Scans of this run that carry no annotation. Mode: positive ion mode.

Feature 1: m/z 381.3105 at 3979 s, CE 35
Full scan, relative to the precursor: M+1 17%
MZ = { 363.300 };
RelativeIntensity = { 100 };

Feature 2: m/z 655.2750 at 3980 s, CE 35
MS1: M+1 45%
MZ = { 523.411,577.303,578.493,582.461,583.437,595.425,596.401,597.416,637.384,638.408 };
RelativeIntensity = { 9,5,5,10,7,17,100,39,31,14 };

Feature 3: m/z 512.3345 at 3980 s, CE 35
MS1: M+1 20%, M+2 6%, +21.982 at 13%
MZ = { 184.080,467.247,476.672,494.469 };
RelativeIntensity = { 43,4,4,100 };

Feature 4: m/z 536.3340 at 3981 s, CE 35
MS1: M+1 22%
MZ = { 501.294,518.357,519.346 };
RelativeIntensity = { 4,15,100 };

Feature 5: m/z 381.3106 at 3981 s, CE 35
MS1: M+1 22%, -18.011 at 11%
MZ = { 363.254 };
RelativeIntensity = { 100 };

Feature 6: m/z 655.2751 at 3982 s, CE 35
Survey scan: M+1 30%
MZ = { 523.364,524.343,537.393,538.502,577.381,582.210,583.445,595.495,596.394,597.416,637.403,638.389 };
RelativeIntensity = { 6,4,6,3,3,16,9,22,100,41,33,10 };

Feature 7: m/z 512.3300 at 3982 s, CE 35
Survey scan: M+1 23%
MZ = { 184.110,493.817,494.513 };
RelativeIntensity = { 29,7,100 };

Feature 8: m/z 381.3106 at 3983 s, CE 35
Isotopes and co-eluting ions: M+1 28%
MZ = { 363.289 };
RelativeIntensity = { 100 };

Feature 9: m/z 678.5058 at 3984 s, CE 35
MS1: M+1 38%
MZ = { 285.744,287.008,295.811,359.426,397.183,423.676,441.086,468.201,481.408,503.602,564.858,606.864,618.510,625.132,627.531,630.412,633.068,638.673,641.366,660.685,661.581 };
RelativeIntensity = { 12,29,17,17,32,26,54,62,15,51,62,36,14,12,15,26,34,44,16,100,96 };

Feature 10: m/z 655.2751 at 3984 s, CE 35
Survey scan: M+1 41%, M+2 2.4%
MZ = { 523.390,524.332,537.748,578.408,582.327,583.311,584.380,595.429,596.422,597.398,598.524,637.361,638.395,639.487 };
RelativeIntensity = { 5,8,3,4,11,21,7,18,81,100,19,23,42,7 };

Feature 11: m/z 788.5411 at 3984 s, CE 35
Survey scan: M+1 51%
MZ = { 510.490,519.245,565.368,603.866,604.677,730.363,733.286,745.725 };
RelativeIntensity = { 3,4,3,37,100,3,3,3 };

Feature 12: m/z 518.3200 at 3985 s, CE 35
MZ = { 184.028,469.168,500.387 };
RelativeIntensity = { 12,3,100 };

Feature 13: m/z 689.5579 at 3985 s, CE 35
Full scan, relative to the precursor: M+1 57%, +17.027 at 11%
MZ = { 260.051,264.091,307.007,427.268,509.324,549.438,583.477,586.324,612.222,614.981,620.894,629.370,653.657,671.473 };
RelativeIntensity = { 14,4,4,9,5,4,6,6,14,8,3,10,8,100 };

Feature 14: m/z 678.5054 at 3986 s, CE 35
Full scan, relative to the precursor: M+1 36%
MZ = { 434.407,442.478,450.387,451.376,452.339,468.942,485.542,491.243,491.899,503.304,509.284,511.338,531.350,536.475,553.487,561.433,562.579,580.689,584.570,589.547,596.036,626.508,634.332,635.551,642.837,651.437,661.331,662.358 };
RelativeIntensity = { 3,7,12,10,4,12,12,11,4,9,17,12,9,5,5,19,5,9,16,24,20,8,19,12,18,9,100,27 };

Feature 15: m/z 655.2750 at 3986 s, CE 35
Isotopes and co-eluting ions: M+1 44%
MZ = { 538.357,565.410,577.430,578.331,582.259,583.331,584.376,595.357,596.440,597.441,598.569,637.476,638.412,639.408 };
RelativeIntensity = { 6,3,4,4,11,17,9,19,100,75,17,41,35,6 };

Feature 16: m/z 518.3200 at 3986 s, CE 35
MZ = { 183.961,500.372 };
RelativeIntensity = { 22,100 };

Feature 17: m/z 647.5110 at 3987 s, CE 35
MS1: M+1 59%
MZ = { 184.089,198.910,323.048,363.079,368.199,411.252,462.306,520.222,541.317,547.007,563.373,572.436,576.433,583.159,586.487,590.117,593.223,593.853,609.545,615.277,617.602,629.507,630.317,635.760,638.885 };
RelativeIntensity = { 100,5,4,6,7,5,4,5,3,7,3,5,8,5,5,11,7,4,14,50,10,26,5,5,6 };

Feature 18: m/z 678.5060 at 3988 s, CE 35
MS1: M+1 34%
MZ = { 267.020,362.034,388.151,449.978,478.546,499.535,557.294,565.402,573.474,631.933,634.058,635.690,660.761 };
RelativeIntensity = { 100,27,56,51,44,25,50,40,66,91,91,49,60 };

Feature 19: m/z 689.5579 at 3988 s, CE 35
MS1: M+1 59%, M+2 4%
MZ = { 188.815,405.482,422.245,434.222,443.369,472.414,491.388,507.620,509.381,528.341,531.377,567.907,573.312,579.791,602.806,615.491,634.998,645.519,646.374,653.344,657.026,671.417 };
RelativeIntensity = { 4,5,5,8,4,4,16,5,6,16,9,8,11,4,5,7,28,20,6,14,22,100 };

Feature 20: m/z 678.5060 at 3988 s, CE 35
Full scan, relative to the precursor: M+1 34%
MZ = { 367.087,415.376,425.182,451.292,471.129,479.373,496.506,499.477,531.193,538.502,559.033,571.935,591.628,615.172,625.731,635.676,636.916,661.035,661.695,662.413 };
RelativeIntensity = { 17,27,10,15,10,7,8,4,10,17,10,6,9,7,25,7,5,100,8,8 };

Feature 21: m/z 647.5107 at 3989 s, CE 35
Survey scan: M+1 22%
MZ = { 184.161,209.969,293.169,315.248,419.262,427.861,435.138,448.197,500.141,508.279,511.328,525.599,535.252,538.466,559.542,576.172,580.578,590.456,592.912,601.074,602.634,603.775,615.391,629.476,631.649,635.481,637.850,638.622 };
RelativeIntensity = { 100,5,5,5,4,5,4,7,7,4,4,3,12,17,5,18,7,11,36,19,17,4,18,43,19,13,5,7 };

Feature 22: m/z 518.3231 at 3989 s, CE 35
MZ = { 184.081,482.392,500.367 };
RelativeIntensity = { 25,6,100 };

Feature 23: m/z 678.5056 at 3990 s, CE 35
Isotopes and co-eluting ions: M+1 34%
MZ = { 232.242,275.816,277.256,347.301,362.207,450.378,468.712,474.421,496.546,498.423,519.277,554.272,577.231,582.236,616.433,619.180,621.291,629.926,642.164,643.425,645.781,660.441,661.067 };
RelativeIntensity = { 59,17,53,43,33,81,35,19,23,71,51,37,60,72,47,17,100,42,43,64,10,26,62 };

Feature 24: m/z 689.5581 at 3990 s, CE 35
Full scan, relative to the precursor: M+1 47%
MZ = { 295.208,473.168,503.324,509.438,521.971,582.787,587.996,614.600,628.039,657.485,671.390,672.495 };
RelativeIntensity = { 9,14,10,39,13,7,10,45,12,17,100,40 };

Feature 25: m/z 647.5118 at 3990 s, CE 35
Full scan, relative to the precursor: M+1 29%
MZ = { 183.906,270.705,274.053,311.374,312.987,317.356,367.277,369.322,470.879,478.678,500.163,507.438,508.060,527.125,572.202,573.608,576.322,584.446,587.926,590.420,593.179,597.673,606.454,611.227,629.413,633.096,638.614 };
RelativeIntensity = { 100,10,3,4,6,5,5,9,14,6,5,4,5,6,7,11,3,7,5,9,7,9,3,15,79,18,20 };

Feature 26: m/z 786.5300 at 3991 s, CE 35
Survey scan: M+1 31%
MZ = { 262.800,601.595,699.698,727.374,749.906,758.411,768.434 };
RelativeIntensity = { 3,100,3,5,7,16,9 };

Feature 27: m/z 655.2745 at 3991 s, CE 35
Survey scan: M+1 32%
MZ = { 524.582,538.401,552.594,582.305,583.537,584.338,595.294,596.446,597.466,598.521,620.261,637.542,638.404,639.460,641.424 };
RelativeIntensity = { 6,4,3,7,11,13,3,67,100,27,4,18,37,15,4 };

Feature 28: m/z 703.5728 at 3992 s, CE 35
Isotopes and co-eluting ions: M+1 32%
MZ = { 346.213,455.099,497.023,601.039,626.173,627.179,685.545,686.533,691.206 };
RelativeIntensity = { 7,5,6,7,7,6,100,89,27 };

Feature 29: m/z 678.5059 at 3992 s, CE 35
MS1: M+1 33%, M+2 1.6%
MZ = { 189.770,227.285,278.237,322.807,392.367,422.326,423.011,441.730,468.370,474.799,478.491,479.365,498.505,510.854,520.434,537.433,562.218,562.947,585.237,599.196,604.641,619.550,632.270,642.270,650.021,659.398,660.493,661.533 };
RelativeIntensity = { 22,15,15,13,26,48,16,19,26,8,15,10,9,18,31,12,23,10,26,21,23,15,23,67,10,35,39,100 };

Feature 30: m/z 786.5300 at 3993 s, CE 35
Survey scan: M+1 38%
MZ = { 512.143,597.814,601.460,768.390 };
RelativeIntensity = { 5,3,100,8 };

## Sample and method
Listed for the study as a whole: food metagenome, blank sample
Mass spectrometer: LTQ-FT (Thermo Fisher Scientific)
Run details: food: Bread; organism: food metagenome
Project: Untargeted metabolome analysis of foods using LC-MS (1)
